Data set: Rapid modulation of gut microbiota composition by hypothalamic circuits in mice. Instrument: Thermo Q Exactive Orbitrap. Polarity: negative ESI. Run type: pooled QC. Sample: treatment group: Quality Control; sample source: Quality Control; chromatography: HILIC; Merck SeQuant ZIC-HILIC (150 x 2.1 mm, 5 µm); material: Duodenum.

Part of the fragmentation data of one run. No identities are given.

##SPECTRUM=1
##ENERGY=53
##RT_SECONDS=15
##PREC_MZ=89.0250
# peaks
51.5121=121 66.9714=149
81.3871=127 83.8522=165
89.0251=1000
END

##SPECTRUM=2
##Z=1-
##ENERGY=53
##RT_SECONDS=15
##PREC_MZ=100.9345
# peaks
55.8907=526 91.9924=695
100.9349=1000
END

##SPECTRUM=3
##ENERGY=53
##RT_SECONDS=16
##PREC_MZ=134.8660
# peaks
81.9731=86 92.0262=149
99.9268=658 134.8667=1000
END

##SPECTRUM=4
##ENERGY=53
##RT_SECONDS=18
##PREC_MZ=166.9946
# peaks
58.5757=127 59.0929=125
62.4467=133 68.9958=1000
69.5577=140 74.2712=121
90.8425=147 91.9934=311
138.6104=169 143.7892=154
END

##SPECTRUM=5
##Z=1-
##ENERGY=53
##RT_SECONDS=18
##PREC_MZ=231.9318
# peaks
59.9734=46 61.9883=1000
99.9270=149 208.9744=66
END

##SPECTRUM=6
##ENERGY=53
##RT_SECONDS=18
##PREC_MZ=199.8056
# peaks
61.9884=694 162.8408=1000
164.8377=798 199.8043=449
END

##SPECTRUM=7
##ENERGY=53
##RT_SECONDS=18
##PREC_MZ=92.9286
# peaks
65.0146=1000 65.9986=504
92.9288=613
END

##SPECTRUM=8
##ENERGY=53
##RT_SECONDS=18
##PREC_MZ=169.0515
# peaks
54.8666=694 55.5000=634
57.0347=1000 72.0622=789
89.5553=778 134.3429=914
END

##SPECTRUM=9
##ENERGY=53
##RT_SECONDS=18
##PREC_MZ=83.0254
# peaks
51.6806=77 52.7891=110
64.2313=102 76.5310=107
83.0255=1000
END

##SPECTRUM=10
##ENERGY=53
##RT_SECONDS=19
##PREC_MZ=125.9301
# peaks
51.9087=212 57.5105=247
60.4587=271 76.4611=258
91.9921=367 100.1715=260
125.9303=1000
END

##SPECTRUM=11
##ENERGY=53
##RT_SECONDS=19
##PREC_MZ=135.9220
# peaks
61.9883=1000 91.9906=120
129.8349=66
END

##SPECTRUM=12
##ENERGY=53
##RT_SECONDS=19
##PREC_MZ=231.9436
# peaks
61.9883=1000 62.8846=43
69.8773=48 91.9924=93
99.9269=184
END

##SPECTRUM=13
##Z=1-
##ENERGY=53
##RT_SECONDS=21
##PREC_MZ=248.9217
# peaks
58.6883=142 61.9884=319
86.6860=198 99.9270=1000
116.4935=152 118.0066=143
159.2439=161
END

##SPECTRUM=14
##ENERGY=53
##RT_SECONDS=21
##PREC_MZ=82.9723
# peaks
52.9133=1000 53.0504=786
75.8809=955
END

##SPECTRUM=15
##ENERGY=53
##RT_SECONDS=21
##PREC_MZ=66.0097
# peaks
66.0098=1000
END

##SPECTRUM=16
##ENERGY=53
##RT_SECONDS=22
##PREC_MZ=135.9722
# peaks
50.9858=67 61.9883=1000
78.9702=59 84.0735=55
131.1613=66 135.9722=205
END

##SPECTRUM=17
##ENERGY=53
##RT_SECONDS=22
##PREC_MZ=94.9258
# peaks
56.9538=383 62.0837=365
64.9547=371 73.8778=373
91.9924=895 94.9261=1000
END

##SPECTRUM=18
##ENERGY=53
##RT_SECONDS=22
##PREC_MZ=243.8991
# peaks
52.0100=80 61.9884=1000
72.9688=93 91.9933=107
119.1035=95 192.8089=91
END

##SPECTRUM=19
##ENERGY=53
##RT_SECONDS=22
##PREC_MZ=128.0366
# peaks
53.4162=586 60.0751=672
73.8463=644 74.8180=635
85.7711=720 89.6822=672
94.3868=645 128.0366=1000
END

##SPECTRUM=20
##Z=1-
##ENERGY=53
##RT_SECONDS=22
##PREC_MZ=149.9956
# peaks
53.2777=881 65.9988=1000
88.5922=850 97.2042=915
110.5086=848
END

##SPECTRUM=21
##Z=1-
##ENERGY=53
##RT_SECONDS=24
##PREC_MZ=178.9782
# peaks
55.9396=132 84.9912=1000
86.1159=154 91.9923=289
93.9816=152 105.8882=208
113.9269=175
END

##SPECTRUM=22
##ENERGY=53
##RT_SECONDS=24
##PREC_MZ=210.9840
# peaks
91.9925=1000 109.9576=303
119.8919=350 143.8835=332
148.9169=302 150.9917=300
208.2572=348
END

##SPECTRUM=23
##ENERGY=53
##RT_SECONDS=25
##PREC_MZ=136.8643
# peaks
57.0484=128 65.9986=218
91.9880=152 91.9932=319
99.9269=340 136.8639=1000
END

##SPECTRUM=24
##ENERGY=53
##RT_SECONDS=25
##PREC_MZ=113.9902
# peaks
50.3228=346 52.0943=340
68.9957=979 69.5723=328
69.9992=1000 70.3780=327
71.4555=318 80.8596=395
83.8311=482
END

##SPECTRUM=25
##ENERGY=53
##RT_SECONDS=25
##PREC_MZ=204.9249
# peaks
61.9883=1000 77.0795=90
91.9916=137 121.9949=83
END

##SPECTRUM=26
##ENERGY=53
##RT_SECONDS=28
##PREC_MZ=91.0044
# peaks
72.5765=1000
END

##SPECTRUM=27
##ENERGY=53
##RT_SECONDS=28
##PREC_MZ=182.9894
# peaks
68.9958=1000 112.9870=293
END

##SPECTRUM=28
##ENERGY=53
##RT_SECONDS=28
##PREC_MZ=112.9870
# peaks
68.9959=1000 112.9871=45
END

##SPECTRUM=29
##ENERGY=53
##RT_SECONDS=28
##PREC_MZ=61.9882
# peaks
61.9883=1000
END

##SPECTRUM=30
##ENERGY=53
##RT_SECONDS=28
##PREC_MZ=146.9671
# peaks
61.9884=1000
END
